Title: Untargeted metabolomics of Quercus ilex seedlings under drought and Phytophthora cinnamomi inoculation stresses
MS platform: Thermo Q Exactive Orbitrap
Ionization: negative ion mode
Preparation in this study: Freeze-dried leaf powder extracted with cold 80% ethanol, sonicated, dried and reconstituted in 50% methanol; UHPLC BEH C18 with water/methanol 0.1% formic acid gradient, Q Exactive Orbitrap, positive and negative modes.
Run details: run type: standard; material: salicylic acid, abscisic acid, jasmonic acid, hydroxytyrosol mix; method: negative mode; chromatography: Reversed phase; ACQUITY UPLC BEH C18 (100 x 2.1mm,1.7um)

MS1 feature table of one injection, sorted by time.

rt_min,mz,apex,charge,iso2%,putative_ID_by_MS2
11.63,452.9227,8.6e6,-,-,
11.65,316.9477,2.0e7,1,-,
11.65,112.9815,1.8e6,-,-,
11.69,130.9440,1.2e7,-,-,
11.69,588.8973,4.2e6,-,-,
11.72,112.9855,2.6e8,-,-,
11.72,174.9559,2.3e7,-,-,
11.72,100.9335,2.2e7,-,-,
11.76,384.9352,1.2e7,-,-,
11.76,91.0036,2.1e6,-,-,
11.77,582.8804,3.5e6,-,-,
11.77,650.8678,2.5e6,-,-,
11.77,656.8847,2.2e6,-,-,
11.78,520.9097,5.7e6,-,-,
11.78,446.9057,5.5e6,-,-,
11.84,112.9815,1.6e6,-,-,
11.85,113.9887,5.8e6,-,-,
11.87,514.8927,4.8e6,-,-,
11.87,724.8719,1.5e6,-,-,
11.89,339.1995,4.1e6,1,5,
11.93,100.9335,2.1e7,-,-,
11.95,174.9559,2.2e7,-,-,
11.96,491.3594,4.9e6,1,5,
11.96,337.2053,1.6e6,1,-,
11.96,559.3464,1.3e6,1,-,
11.98,130.9440,1.2e7,-,-,
12.00,96.9695,2.4e7,-,-,
12.02,174.9559,2.2e7,-,-,
12.02,100.9335,2.1e7,-,-,
12.08,112.9816,1.8e6,-,-,
12.10,78.9590,2.5e6,-,-,
12.11,113.9887,6.0e6,-,-,
12.11,115.9205,4.2e6,-,-,
12.13,130.9440,1.2e7,-,-,
12.14,519.4051,4.7e6,1,-,
12.14,473.3997,2.8e6,1,-,
12.15,96.9696,2.2e7,-,-,
12.22,294.9531,2.0e6,-,-,
12.30,96.9695,2.5e7,-,-,
12.33,112.9822,1.8e6,-,-,
12.37,113.9887,6.2e6,-,-,
12.38,174.9559,2.4e7,-,-,
12.41,113.9887,6.1e6,-,-,
12.59,112.9855,2.9e8,1,-,
12.67,113.9887,6.4e6,-,-,
12.72,112.9822,2.0e6,-,-,
12.75,114.9898,1.5e6,-,-,
12.77,96.9695,3.2e7,-,-,
12.77,113.9887,7.0e6,-,-,
12.77,78.9590,3.2e6,-,-,
12.79,390.9011,5.2e6,-,-,
12.79,226.9659,4.2e6,-,-,
12.79,112.9815,2.2e6,-,-,
12.81,158.9784,1.1e7,1,2,
12.81,526.8759,2.2e6,-,-,
12.86,180.9730,2.0e7,-,-,
12.87,204.0301,1.4e6,-,-,
12.87,114.9898,1.3e6,-,-,
12.92,458.8886,3.9e6,-,-,
12.92,527.4465,3.2e6,1,-,C35H59O3-
12.92,112.9820,2.2e6,-,-,
12.93,254.9263,1.0e7,-,-,
12.93,322.9136,7.9e6,-,-,
12.93,300.9316,2.5e6,1,-,
12.94,130.9440,9.0e6,-,-,
12.96,164.9569,1.8e7,-,-,
12.96,232.9443,7.4e6,-,-,
13.00,284.9158,1.8e6,-,-,
13.02,520.8588,2.1e6,1,-,
13.04,384.8841,3.7e6,1,-,
13.04,452.8717,2.7e6,1,-,
13.05,112.9814,2.3e6,-,-,
13.07,310.9308,1.0e7,-,-,
13.07,378.9181,8.9e6,1,-,
13.08,316.8966,4.5e6,1,-,
13.08,644.8507,1.4e6,1,-,
13.09,508.8756,2.7e6,1,-,
13.09,294.9146,2.3e6,-,-,
13.09,576.8633,2.0e6,1,-,
13.09,514.8417,1.4e6,-,-,
13.11,174.9559,5.1e7,1,1,
13.11,242.9433,1.7e7,1,2,
13.11,440.8886,3.8e6,1,-,
13.11,160.9764,3.6e6,-,-,
13.12,446.8546,1.6e6,-,-,
13.12,378.8669,1.5e6,-,-,
13.13,304.9137,5.5e6,1,-,
13.13,372.9011,3.7e6,1,-,
13.13,527.4464,1.7e6,1,-,C35H59O3-
13.15,248.9093,6.2e6,1,-,
13.15,402.8846,2.7e6,1,51,
13.16,113.9887,7.7e6,-,-,
13.17,154.9327,2.8e6,-,-,
13.17,328.8803,1.7e6,-,-,
13.17,190.9283,1.5e6,-,-,
13.19,192.9933,1.1e7,1,1,
13.19,206.9726,6.1e6,1,-,
13.19,198.9225,3.7e6,-,-,
13.19,266.9100,2.1e6,-,-,
13.19,334.8973,1.9e6,-,-,
